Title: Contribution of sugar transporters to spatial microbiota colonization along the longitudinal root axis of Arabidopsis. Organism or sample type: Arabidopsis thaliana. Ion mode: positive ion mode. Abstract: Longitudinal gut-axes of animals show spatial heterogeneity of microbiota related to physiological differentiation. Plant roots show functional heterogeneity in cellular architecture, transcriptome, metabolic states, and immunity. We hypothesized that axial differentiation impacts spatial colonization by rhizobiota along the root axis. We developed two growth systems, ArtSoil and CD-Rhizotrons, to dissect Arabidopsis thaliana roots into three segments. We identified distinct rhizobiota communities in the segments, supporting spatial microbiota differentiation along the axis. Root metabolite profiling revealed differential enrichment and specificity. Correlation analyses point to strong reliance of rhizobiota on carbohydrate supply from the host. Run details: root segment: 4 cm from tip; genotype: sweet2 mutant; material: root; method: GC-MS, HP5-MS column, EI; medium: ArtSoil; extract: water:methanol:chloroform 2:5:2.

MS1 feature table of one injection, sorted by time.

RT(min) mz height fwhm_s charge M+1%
20.67 189.0 1.8e3 3 - -
20.67 451.2 1.3e3 1 1 30
20.67 305.1 1.2e3 2 - -
20.67 169.0 2.4e3 2 - -
20.67 219.0 1.9e3 2 - -
20.67 333.1 1.8e3 2 1 30
20.67 245.0 1.3e3 2 - -
20.67 318.1 1.3e3 6 - -
20.71 361.2 5.2e3 2 1 36
20.71 129.0 3.9e3 2 - -
20.72 117.0 6.8e3 2 1 16
20.72 425.4 3.7e3 2 1 34
20.72 132.0 3.6e3 2 - -
20.72 145.0 3.3e3 3 - -
20.72 440.3 1.1e3 2 - -
20.73 329.0 1.7e3 3 - -
20.73 206.0 1.4e3 4 - -
20.74 267.0 7.2e3 2 1 31
20.74 415.0 5.1e3 2 1 44
20.74 401.0 4.7e3 2 1 44
20.74 265.0 3.2e3 3 - -
20.74 297.0 2.8e3 2 - -
20.74 279.0 2.8e3 2 - -
20.74 399.0 1.8e3 2 - -
20.74 417.0 1.8e3 2 1 35
20.74 265.9 1.5e3 2 - -
20.74 489.1 1.4e3 2 1 48
20.74 280.0 1.2e3 1 - -
20.74 369.1 7.1e3 2 1 38
20.74 504.1 7.1e3 2 - -
20.74 505.1 5.1e3 2 1 37
20.74 296.1 5.0e3 2 - -
20.74 327.0 5.0e3 2 1 34
20.74 342.0 4.7e3 2 - -
20.74 324.9 3.0e3 2 1 30
20.74 339.0 2.1e3 2 1 33
20.74 475.0 1.8e3 2 1 40
20.74 460.9 1.7e3 2 1 37
20.74 402.9 1.6e3 2 1 34
20.74 250.9 1.2e3 3 - -
20.74 343.0 3.4e3 2 1 27
20.83 165.0 1.2e3 16 - -
20.85 204.0 5.2e3 3 - -
20.85 361.1 3.7e3 2 - -
20.85 284.0 1.3e3 2 - -
20.86 89.0 1.2e3 9 - -
20.90 67.0 1.2e3 1 - -
20.93 315.0 1.8e3 2 1 34
20.93 319.1 1.1e3 2 - -
20.93 169.0 3.2e3 2 1 19
20.93 243.1 2.2e3 2 1 28
20.93 196.0 2.1e3 2 - -
20.93 271.0 2.1e3 2 - -
20.94 361.2 8.2e3 2 1 31
20.98 451.1 1.9e3 2 - -
20.98 452.0 1.1e3 2 1 47
20.99 529.1 1.2e3 2 1 51
21.00 312.0 1.6e3 2 - -
21.00 361.1 3.3e3 2 - -
21.01 362.1 1.3e3 2 - -
21.01 271.0 1.2e3 2 1 27
21.04 205.0 2.8e3 2 - -
21.04 206.0 1.4e3 2 - -
21.04 204.1 8.9e3 2 - -
21.05 197.0 2.1e3 2 - -
21.05 315.0 1.6e3 2 1 36
21.10 221.0 2.8e3 3 - -
21.10 295.0 1.4e3 2 - -
21.11 185.1 1.4e3 2 - -
21.11 129.0 5.9e3 2 - -
21.11 71.1 5.3e3 2 - -
21.11 132.0 3.6e3 2 - -
21.11 70.1 3.3e3 2 - -
21.11 143.0 3.0e3 2 - -
21.11 113.0 2.8e3 2 - -
21.11 112.1 2.6e3 2 - -
21.11 82.0 2.3e3 2 - -
21.11 215.1 2.1e3 2 - -
21.11 325.1 2.1e3 2 - -
21.11 99.1 1.9e3 2 - -
21.11 154.0 1.6e3 3 - -
21.11 171.1 1.5e3 2 - -
21.11 173.0 1.5e3 2 - -
21.11 138.1 1.2e3 2 - -
21.12 201.1 9.7e3 2 1 20
21.12 341.2 7.4e3 2 1 31
21.12 117.0 6.7e3 2 - -
21.12 97.1 5.8e3 2 - -
21.12 213.1 5.6e3 2 1 18
21.12 111.1 5.4e3 2 - -
21.12 83.1 4.8e3 2 - -
21.12 247.1 4.3e3 2 1 27
21.12 95.0 3.7e3 2 - -
21.12 159.0 3.6e3 2 1 14
21.12 98.0 3.6e3 2 - -
21.12 139.1 3.0e3 2 - -
21.12 246.1 2.5e3 2 - -
21.12 109.0 2.4e3 2 - -
21.12 123.1 2.4e3 2 - -
21.12 229.1 2.3e3 1 - -
21.12 157.0 2.2e3 2 - -
21.12 266.1 2.0e3 1 - -
21.12 116.0 1.8e3 2 - -
21.12 288.1 1.7e3 1 1 26
21.12 170.0 1.7e3 2 - -
21.12 93.0 1.6e3 2 - -
21.12 151.0 1.3e3 2 - -
21.12 395.3 1.3e3 1 1 40
21.12 228.1 1.3e3 2 - -
21.12 357.3 5.0e3 2 1 31
21.12 145.1 4.6e3 2 - -
21.12 156.0 2.7e3 2 - -
21.12 84.1 2.5e3 2 - -
21.12 497.4 1.7e3 2 1 44
21.12 172.0 1.7e3 2 - -
21.12 231.1 1.5e3 2 - -
21.12 125.0 1.4e3 2 - -
21.12 137.0 1.2e3 2 - -
21.12 356.2 1.2e3 2 - -
21.18 116.0 1.8e3 4 - -
21.19 138.0 1.5e3 2 - -
21.19 129.0 6.6e3 3 - -
21.19 84.1 3.3e3 3 - -
21.19 81.0 3.0e3 3 - -
21.19 82.0 2.5e3 3 - -
21.19 154.0 2.2e3 3 - -
21.19 68.0 1.3e3 3 - -
21.19 86.0 1.2e3 10 - -
21.19 357.3 7.6e3 3 1 31
21.19 117.0 7.5e3 3 - -
21.19 97.1 7.3e3 3 - -
21.19 83.1 6.7e3 3 - -
21.19 145.0 6.4e3 2 - -
21.19 213.1 6.3e3 2 1 25
21.19 247.1 5.7e3 2 1 22
21.19 159.1 5.6e3 2 1 17
21.19 98.1 5.5e3 3 - -
21.19 85.1 5.4e3 3 - -
21.19 132.0 5.1e3 3 - -
21.19 70.1 5.0e3 2 - -
21.19 95.1 4.6e3 3 - -
21.19 139.1 4.1e3 2 - -
21.19 246.1 4.0e3 2 - -
21.19 143.0 3.9e3 2 1 19
21.19 112.1 3.8e3 3 - -
21.19 231.1 3.7e3 2 - -
21.19 169.1 3.4e3 3 - -
21.19 173.0 3.4e3 3 - -
21.19 157.0 3.3e3 3 - -
21.19 91.0 3.3e3 4 - -
21.19 172.1 3.1e3 2 - -
21.19 228.1 3.1e3 2 - -
21.19 67.0 2.4e3 6 - -
21.19 497.4 2.4e3 2 1 35
21.19 171.0 2.3e3 2 - -
21.19 170.1 2.3e3 3 - -
21.19 125.0 2.3e3 3 - -
21.19 110.0 1.9e3 3 - -
21.19 137.1 1.5e3 3 - -
21.19 121.0 1.3e3 4 - -
21.19 118.0 1.3e3 4 - -
21.19 158.0 1.3e3 3 - -
21.19 198.0 1.3e3 2 - -
21.19 257.1 1.3e3 4 - -
21.19 232.0 1.2e3 2 - -
21.20 111.1 8.4e3 3 - -
21.20 229.1 4.0e3 2 - -
21.20 113.1 4.0e3 3 - -
21.20 109.0 3.0e3 3 - -
21.20 215.1 2.7e3 2 - -
21.20 123.1 2.6e3 3 - -
21.20 356.2 1.7e3 3 - -
21.20 128.0 1.4e3 3 - -
21.20 214.0 1.2e3 1 - -
21.20 140.0 1.2e3 3 - -
21.20 71.1 6.8e3 3 - -
21.20 99.1 2.6e3 3 - -
21.20 130.0 2.3e3 4 - -
21.20 266.2 2.1e3 3 - -
21.20 106.9 1.2e3 10 - -
21.21 126.0 3.1e3 221 - -
21.21 155.0 1.5e3 3 - -
21.21 230.1 1.2e3 3 - -
21.21 156.0 4.5e3 3 - -
21.21 325.2 3.1e3 3 - -
21.21 414.3 2.3e3 2 1 45
21.22 185.1 6.7e3 2 1 18
21.22 324.2 2.8e3 2 - -
21.22 395.4 1.9e3 3 1 40
21.22 141.0 1.1e3 4 - -
21.29 232.1 1.8e3 4 - -
21.34 332.0 1.5e3 3 - -
21.39 239.0 2.7e3 2 1 21
21.40 204.0 5.7e3 3 - -
21.46 403.0 1.5e3 2 - -
21.46 265.0 4.6e3 3 - -
21.46 205.0 3.4e3 3 - -
21.47 431.1 9.1e3 2 1 35
21.47 267.0 7.5e3 2 1 29
21.47 369.1 7.1e3 2 1 35
